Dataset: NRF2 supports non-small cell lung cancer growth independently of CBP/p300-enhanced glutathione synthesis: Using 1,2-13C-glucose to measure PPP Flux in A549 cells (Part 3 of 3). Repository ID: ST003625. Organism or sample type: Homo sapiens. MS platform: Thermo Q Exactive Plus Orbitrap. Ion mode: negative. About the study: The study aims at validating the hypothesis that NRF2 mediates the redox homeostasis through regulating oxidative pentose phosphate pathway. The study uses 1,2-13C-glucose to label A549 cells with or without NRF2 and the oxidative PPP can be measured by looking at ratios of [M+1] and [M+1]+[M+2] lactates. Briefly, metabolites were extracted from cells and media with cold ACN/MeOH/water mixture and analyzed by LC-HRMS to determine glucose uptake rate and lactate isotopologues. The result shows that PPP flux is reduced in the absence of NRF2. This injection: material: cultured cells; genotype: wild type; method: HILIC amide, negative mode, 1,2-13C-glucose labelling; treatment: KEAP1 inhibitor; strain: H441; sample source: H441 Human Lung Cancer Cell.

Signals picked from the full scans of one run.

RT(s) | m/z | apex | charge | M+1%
178 | 259.059 | 4.0e5 | - | -
178 | 96.921 | 2.3e6 | - | -
178 | 254.116 | 1.7e6 | 1 | 13
178 | 124.990 | 1.2e6 | - | -
178 | 60.016 | 2.8e6 | - | -
178 | 134.046 | 1.3e6 | - | -
178 | 125.899 | 3.7e5 | - | -
179 | 258.055 | 2.7e6 | - | -
179 | 219.087 | 4.3e5 | - | -
179 | 96.968 | 2.4e6 | - | -
180 | 70.945 | 9.3e5 | - | -
180 | 60.016 | 2.9e6 | - | -
180 | 130.041 | 4.4e5 | - | -
180 | 187.061 | 2.0e6 | 1 | 9
181 | 241.119 | 3.1e6 | 1 | 12
181 | 134.046 | 1.3e6 | - | -
181 | 61.987 | 1.8e6 | - | -
181 | 132.945 | 7.4e5 | - | -
182 | 130.041 | 5.1e5 | - | -
182 | 72.942 | 8.7e5 | - | -
182 | 208.061 | 5.8e5 | 1 | 13
183 | 60.016 | 2.3e6 | - | -
183 | 134.046 | 1.3e6 | - | -
183 | 267.074 | 4.6e5 | - | -
183 | 130.041 | 5.2e5 | - | -
184 | 196.028 | 5.2e5 | - | -
184 | 60.016 | 2.0e6 | - | -
184 | 117.018 | 6.1e5 | - | -
184 | 181.050 | 1.0e6 | - | -
185 | 70.945 | 1.2e6 | - | -
185 | 78.958 | 1.8e6 | - | -
185 | 72.942 | 9.8e5 | - | -
186 | 130.041 | 5.3e5 | - | -
186 | 108.901 | 1.3e6 | - | -
186 | 132.945 | 9.7e5 | - | -
186 | 135.894 | 8.9e5 | - | -
186 | 110.898 | 8.7e5 | - | -
186 | 174.946 | 7.7e5 | - | -
187 | 61.987 | 1.8e6 | - | -
187 | 327.135 | 7.6e5 | 1 | 21
187 | 183.015 | 6.9e5 | 1 | 6
188 | 241.119 | 2.0e6 | 1 | 12
188 | 134.046 | 1.2e6 | - | -
188 | 215.032 | 7.9e5 | - | -
188 | 72.942 | 1.1e6 | - | -
188 | 272.072 | 3.6e5 | 1 | 14
188 | 130.041 | 6.9e5 | - | -
189 | 61.987 | 1.8e6 | - | -
189 | 117.018 | 1.0e6 | - | -
189 | 99.925 | 7.0e5 | - | -
189 | 208.061 | 3.8e5 | - | -
189 | 217.029 | 3.3e5 | - | -
189 | 261.128 | 3.2e5 | - | -
189 | 174.045 | 1.5e6 | 1 | 6
189 | 218.103 | 3.6e5 | - | -
190 | 270.075 | 1.2e6 | 1 | 12
190 | 70.945 | 1.3e6 | - | -
190 | 72.942 | 1.1e6 | - | -
190 | 150.041 | 5.3e5 | - | -
190 | 115.039 | 5.2e5 | - | -
191 | 124.990 | 1.6e6 | - | -
191 | 513.122 | 3.7e5 | 1 | 20
191 | 134.046 | 1.3e6 | - | -
191 | 232.924 | 6.4e5 | - | -
191 | 124.006 | 6.0e5 | - | -
191 | 172.957 | 5.3e5 | - | -
191 | 286.912 | 4.9e5 | - | -
192 | 134.046 | 1.4e6 | - | -
192 | 224.067 | 1.6e6 | 1 | 13
192 | 180.077 | 3.1e5 | - | -
192 | 294.032 | 6.6e5 | 1 | 15
193 | 233.076 | 4.8e5 | 2 | 20
193 | 275.104 | 4.4e5 | 1 | 22
194 | 70.945 | 1.3e6 | - | -
194 | 116.034 | 7.3e5 | - | -
194 | 61.987 | 1.6e6 | - | -
195 | 145.061 | 9.3e5 | - | -
196 | 217.003 | 2.1e6 | 1 | 6
196 | 72.942 | 1.1e6 | - | -
196 | 187.097 | 8.3e5 | - | -
196 | 216.124 | 8.8e5 | 1 | 12
196 | 146.045 | 3.9e5 | - | -
196 | 241.119 | 4.4e6 | 1 | 13
196 | 89.023 | 2.9e6 | - | -
196 | 117.018 | 1.3e6 | - | -
196 | 128.891 | 3.4e5 | - | -
197 | 145.013 | 4.7e6 | 1 | 9
197 | 131.009 | 4.7e6 | 1 | 8
197 | 265.030 | 3.7e6 | - | -
197 | 148.990 | 3.1e6 | - | -
197 | 150.997 | 1.7e6 | - | -
197 | 79.956 | 9.5e5 | - | -
197 | 285.111 | 6.4e5 | - | -
197 | 160.841 | 5.9e5 | - | -
197 | 126.986 | 5.6e5 | - | -
197 | 127.014 | 3.6e5 | - | -
197 | 243.045 | 3.1e5 | - | -
197 | 227.067 | 3.9e6 | 1 | 13
197 | 263.023 | 3.4e6 | 1 | 15
197 | 222.044 | 3.4e6 | - | -
197 | 115.020 | 3.1e6 | - | -
197 | 218.103 | 2.8e6 | 1 | 14
197 | 208.061 | 2.7e6 | - | -
197 | 192.024 | 2.4e6 | - | -
197 | 97.028 | 2.3e6 | - | -
197 | 193.027 | 2.2e6 | - | -
197 | 220.110 | 2.2e6 | - | -
197 | 117.026 | 1.9e6 | - | -
197 | 257.114 | 1.9e6 | 1 | 16
197 | 526.166 | 1.9e6 | 1 | 33
197 | 226.968 | 1.5e6 | - | -
197 | 173.045 | 1.4e6 | - | -
197 | 267.036 | 1.2e6 | - | -
197 | 222.011 | 1.2e6 | - | -
197 | 228.975 | 1.1e6 | - | -
197 | 215.067 | 1.1e6 | - | -
197 | 120.959 | 1.1e6 | - | -
197 | 114.018 | 1.0e6 | - | -
197 | 162.022 | 9.8e5 | - | -
197 | 129.018 | 9.4e5 | - | -
197 | 93.996 | 9.0e5 | - | -
197 | 116.034 | 9.0e5 | - | -
197 | 217.071 | 9.0e5 | - | -
197 | 112.998 | 8.9e5 | - | -
197 | 114.023 | 8.5e5 | - | -
197 | 130.086 | 8.2e5 | - | -
197 | 162.838 | 7.8e5 | - | -
197 | 115.086 | 7.8e5 | - | -
197 | 83.013 | 7.7e5 | - | -
197 | 200.056 | 7.6e5 | - | -
197 | 213.051 | 7.4e5 | - | -
197 | 130.050 | 7.3e5 | - | -
197 | 158.045 | 7.0e5 | - | -
197 | 115.049 | 6.8e5 | - | -
197 | 258.110 | 6.8e5 | - | -
197 | 197.807 | 6.5e5 | - | -
197 | 171.040 | 6.3e5 | - | -
197 | 243.098 | 6.3e5 | - | -
197 | 306.953 | 6.0e5 | - | -
197 | 154.014 | 5.5e5 | - | -
197 | 102.018 | 5.4e5 | - | -
197 | 116.030 | 5.4e5 | - | -
197 | 226.025 | 5.4e5 | - | -
197 | 249.098 | 5.3e5 | - | -
197 | 245.078 | 5.2e5 | - | -
197 | 244.094 | 5.1e5 | - | -
197 | 233.060 | 5.0e5 | - | -
197 | 126.019 | 4.9e5 | - | -
197 | 257.078 | 4.9e5 | - | -
197 | 170.045 | 4.8e5 | - | -
197 | 233.066 | 4.8e5 | - | -
197 | 127.050 | 4.5e5 | - | -
197 | 142.050 | 4.5e5 | - | -
197 | 288.120 | 4.4e5 | - | -
197 | 112.003 | 4.3e5 | - | -
197 | 169.061 | 4.3e5 | - | -
197 | 143.034 | 4.3e5 | - | -
197 | 361.046 | 4.3e5 | - | -
197 | 74.023 | 4.2e5 | - | -
197 | 147.029 | 4.1e5 | - | -
197 | 161.008 | 3.7e5 | - | -
197 | 272.035 | 3.7e5 | - | -
197 | 164.029 | 3.6e5 | - | -
197 | 195.033 | 3.6e5 | - | -
197 | 213.124 | 3.5e5 | - | -
197 | 259.130 | 3.3e5 | - | -
197 | 190.017 | 4.2e6 | 1 | 11
197 | 125.000 | 3.5e6 | - | -
197 | 245.114 | 3.2e6 | 1 | 15
197 | 160.061 | 3.0e6 | - | -
197 | 201.051 | 2.6e6 | - | -
197 | 127.007 | 2.4e6 | 1 | 14
197 | 155.045 | 2.4e6 | - | -
197 | 100.039 | 2.3e6 | - | -
197 | 70.029 | 2.2e6 | - | -
197 | 175.024 | 2.0e6 | - | -
197 | 203.056 | 1.8e6 | - | -
197 | 183.004 | 1.6e6 | - | -
197 | 162.067 | 1.6e6 | - | -
197 | 112.039 | 1.5e6 | - | -
197 | 224.018 | 1.4e6 | - | -
197 | 80.964 | 1.4e6 | - | -
197 | 100.003 | 1.3e6 | - | -
197 | 126.997 | 1.2e6 | - | -
197 | 120.011 | 1.2e6 | - | -
197 | 215.103 | 1.1e6 | - | -
197 | 220.028 | 1.1e6 | - | -
197 | 232.046 | 1.0e6 | - | -
197 | 174.040 | 1.0e6 | - | -
197 | 172.024 | 1.0e6 | - | -
197 | 114.046 | 9.3e5 | - | -
197 | 115.003 | 9.0e5 | - | -
197 | 273.030 | 8.1e5 | - | -
197 | 142.014 | 7.9e5 | - | -
197 | 163.024 | 7.8e5 | - | -
197 | 183.077 | 7.4e5 | - | -
197 | 231.087 | 7.4e5 | - | -
197 | 156.029 | 7.1e5 | - | -
197 | 217.034 | 7.0e5 | - | -
197 | 216.051 | 6.9e5 | - | -
197 | 173.056 | 6.8e5 | - | -
197 | 145.050 | 6.7e5 | - | -
197 | 185.056 | 6.7e5 | - | -
197 | 72.992 | 6.5e5 | - | -
197 | 304.946 | 6.1e5 | - | -
197 | 271.095 | 6.1e5 | - | -
197 | 195.945 | 6.0e5 | - | -
197 | 136.060 | 5.7e5 | - | -
197 | 229.047 | 5.6e5 | - | -
197 | 175.060 | 5.3e5 | - | -
197 | 202.035 | 5.3e5 | - | -
197 | 167.996 | 5.2e5 | - | -
197 | 239.104 | 4.8e5 | - | -
197 | 197.056 | 4.7e5 | - | -
197 | 312.157 | 4.7e5 | - | -
197 | 229.083 | 4.7e5 | - | -
197 | 145.991 | 4.6e5 | - | -
197 | 171.077 | 4.5e5 | - | -
197 | 113.023 | 4.5e5 | - | -
197 | 122.984 | 4.5e5 | - | -
197 | 253.012 | 4.2e5 | - | -
197 | 204.051 | 4.2e5 | - | -
197 | 183.040 | 4.2e5 | - | -
197 | 99.008 | 4.1e5 | - | -
197 | 212.056 | 4.1e5 | - | -
197 | 160.024 | 3.9e5 | - | -
197 | 195.992 | 3.9e5 | - | -
197 | 122.975 | 3.9e5 | - | -
197 | 110.024 | 3.8e5 | - | -
197 | 137.035 | 3.7e5 | - | -
197 | 219.051 | 3.6e5 | - | -
197 | 132.029 | 3.3e5 | - | -
197 | 139.014 | 3.3e5 | - | -
198 | 265.066 | 1.8e6 | - | -
198 | 211.037 | 1.6e6 | - | -
198 | 229.155 | 1.3e6 | - | -
198 | 98.023 | 1.3e6 | - | -
198 | 201.087 | 1.3e6 | - | -
198 | 150.886 | 1.2e6 | - | -
198 | 202.108 | 9.3e5 | - | -
198 | 88.003 | 8.2e5 | - | -
198 | 302.993 | 8.0e5 | - | -
198 | 172.061 | 7.9e5 | - | -
198 | 235.045 | 7.4e5 | - | -
198 | 154.880 | 7.0e5 | - | -
198 | 103.014 | 6.7e5 | - | -
198 | 251.005 | 5.5e5 | - | -
198 | 230.067 | 5.3e5 | - | -
198 | 243.062 | 5.3e5 | - | -
198 | 237.052 | 5.2e5 | - | -
198 | 140.034 | 5.1e5 | - | -
198 | 111.055 | 4.7e5 | - | -
198 | 184.024 | 4.4e5 | - | -
198 | 270.976 | 4.3e5 | - | -
198 | 202.072 | 3.8e5 | - | -
198 | 199.036 | 3.8e5 | - | -
198 | 284.125 | 3.8e5 | - | -
198 | 118.968 | 3.6e5 | - | -
198 | 259.039 | 3.4e5 | - | -
198 | 157.050 | 3.4e5 | - | -
198 | 277.096 | 3.2e5 | - | -
198 | 214.072 | 3.1e5 | - | -
198 | 303.003 | 3.7e6 | - | -
198 | 141.016 | 2.8e6 | - | -
198 | 250.082 | 2.3e6 | 1 | 25
198 | 87.008 | 1.6e6 | - | -
198 | 185.045 | 1.4e6 | - | -
198 | 152.883 | 1.4e6 | - | -
198 | 135.894 | 1.2e6 | - | -
198 | 116.983 | 1.1e6 | - | -
198 | 251.034 | 9.1e5 | - | -
198 | 256.038 | 8.1e5 | - | -
198 | 286.141 | 7.1e5 | - | -
198 | 267.073 | 6.8e5 | - | -
198 | 222.035 | 6.0e5 | - | -
198 | 217.108 | 5.9e5 | - | -
198 | 143.045 | 5.9e5 | - | -
198 | 343.044 | 5.8e5 | - | -
198 | 132.945 | 5.8e5 | - | -
198 | 249.085 | 5.7e5 | - | -
198 | 190.965 | 5.6e5 | - | -
198 | 251.092 | 5.6e5 | - | -
198 | 110.975 | 5.5e5 | - | -
198 | 275.036 | 5.2e5 | - | -
198 | 275.065 | 5.0e5 | - | -
198 | 244.057 | 4.9e5 | - | -
198 | 210.842 | 4.9e5 | - | -
198 | 166.050 | 4.2e5 | - | -
198 | 195.810 | 4.0e5 | - | -
198 | 156.066 | 3.8e5 | - | -
198 | 342.167 | 3.6e5 | - | -
198 | 80.974 | 3.5e5 | - | -
198 | 231.045 | 3.3e5 | - | -
198 | 153.030 | 3.3e5 | - | -
198 | 208.934 | 3.6e6 | - | -
198 | 272.065 | 2.6e6 | - | -
198 | 273.068 | 2.1e6 | - | -
198 | 269.055 | 2.0e6 | - | -
198 | 272.055 | 1.9e6 | - | -
198 | 61.017 | 1.8e6 | - | -
198 | 169.833 | 1.6e6 | - | -
198 | 210.931 | 1.5e6 | - | -
198 | 268.801 | 1.3e6 | - | -
198 | 252.089 | 1.2e6 | - | -
198 | 167.836 | 1.2e6 | - | -
198 | 348.870 | 1.1e6 | - | -
198 | 346.872 | 1.1e6 | - | -
198 | 145.061 | 1.1e6 | - | -
198 | 303.013 | 8.7e5 | - | -
198 | 270.798 | 8.4e5 | - | -
198 | 256.059 | 7.7e5 | - | -
198 | 116.971 | 7.6e5 | - | -
198 | 143.009 | 7.1e5 | - | -
198 | 305.010 | 6.8e5 | - | -
198 | 219.033 | 6.3e5 | - | -
198 | 249.079 | 6.2e5 | - | -
198 | 271.051 | 6.1e5 | - | -
198 | 113.034 | 5.6e5 | - | -
198 | 170.832 | 5.3e5 | - | -
198 | 286.050 | 4.8e5 | - | -
198 | 272.982 | 4.6e5 | - | -
198 | 88.039 | 4.3e5 | - | -
198 | 95.980 | 3.7e5 | - | -
198 | 168.835 | 3.7e5 | - | -
198 | 326.760 | 3.6e5 | - | -
198 | 143.070 | 3.5e5 | - | -
198 | 95.951 | 3.5e5 | - | -
198 | 272.795 | 3.2e5 | - | -
199 | 188.041 | 4.7e6 | - | -
199 | 134.046 | 4.3e6 | - | -
199 | 271.062 | 2.9e6 | - | -
199 | 294.032 | 1.3e6 | - | -
199 | 266.804 | 1.0e6 | - | -
199 | 274.062 | 9.6e5 | - | -
199 | 171.027 | 8.8e5 | - | -
199 | 273.059 | 8.4e5 | - | -
199 | 102.956 | 8.4e5 | - | -
199 | 171.831 | 7.3e5 | - | -
199 | 283.264 | 7.1e5 | - | -
199 | 371.105 | 6.8e5 | - | -
199 | 296.029 | 4.7e5 | - | -
199 | 135.970 | 4.7e5 | - | -
199 | 173.003 | 4.7e5 | - | -
199 | 145.052 | 4.5e5 | - | -
199 | 73.019 | 4.0e5 | - | -
199 | 127.000 | 4.1e6 | - | -
199 | 212.979 | 2.5e6 | - | -
199 | 104.953 | 4.7e5 | - | -
199 | 255.233 | 1.1e6 | - | -
199 | 155.001 | 6.3e5 | - | -
199 | 173.033 | 5.2e5 | - | -
199 | 194.905 | 4.8e5 | - | -
200 | 123.901 | 3.3e6 | - | -
200 | 116.927 | 1.2e6 | - | -
200 | 61.987 | 2.3e6 | - | -
200 | 103.002 | 1.2e6 | - | -
200 | 125.898 | 6.8e5 | - | -
200 | 298.080 | 3.7e5 | - | -
200 | 60.016 | 4.7e6 | - | -
200 | 123.901 | 3.4e6 | - | -
200 | 114.935 | 2.9e6 | - | -
200 | 297.077 | 7.8e5 | - | -
200 | 127.896 | 6.0e5 | - | -
200 | 119.946 | 3.4e5 | - | -
201 | 146.965 | 5.9e5 | - | -
201 | 150.986 | 4.9e5 | - | -
201 | 140.985 | 4.7e5 | - | -
201 | 234.081 | 1.3e6 | - | -
201 | 144.049 | 1.2e6 | - | -
201 | 235.084 | 6.8e5 | - | -
201 | 145.052 | 5.2e5 | - | -
201 | 327.123 | 4.5e5 | - | -
201 | 237.091 | 3.5e5 | - | -
201 | 65.013 | 1.5e6 | - | -
202 | 125.899 | 1.2e6 | 1 | 8
202 | 326.120 | 7.6e5 | - | -
202 | 324.113 | 7.4e5 | - | -
202 | 325.116 | 5.5e5 | - | -
202 | 236.088 | 5.4e5 | - | -
202 | 148.979 | 7.8e5 | - | -
202 | 146.982 | 2.1e6 | - | -
202 | 61.987 | 1.7e6 | - | -
202 | 116.933 | 1.4e6 | - | -
203 | 254.080 | 1.1e6 | - | -
203 | 152.064 | 3.3e6 | 1 | 18
203 | 242.096 | 1.5e6 | - | -
203 | 244.103 | 1.1e6 | 1 | 27
203 | 243.099 | 7.5e5 | - | -
203 | 125.899 | 9.2e5 | - | -
203 | 88.039 | 8.4e5 | - | -
203 | 198.069 | 6.5e5 | - | -
203 | 103.039 | 4.1e5 | - | -
203 | 256.077 | 3.7e5 | - | -
203 | 286.091 | 3.6e5 | - | -
204 | 146.081 | 3.7e5 | - | -
204 | 330.117 | 1.3e6 | - | -
204 | 332.124 | 9.8e5 | - | -
204 | 337.906 | 6.5e5 | - | -
205 | 189.055 | 6.6e5 | - | -
205 | 174.001 | 2.4e6 | - | -
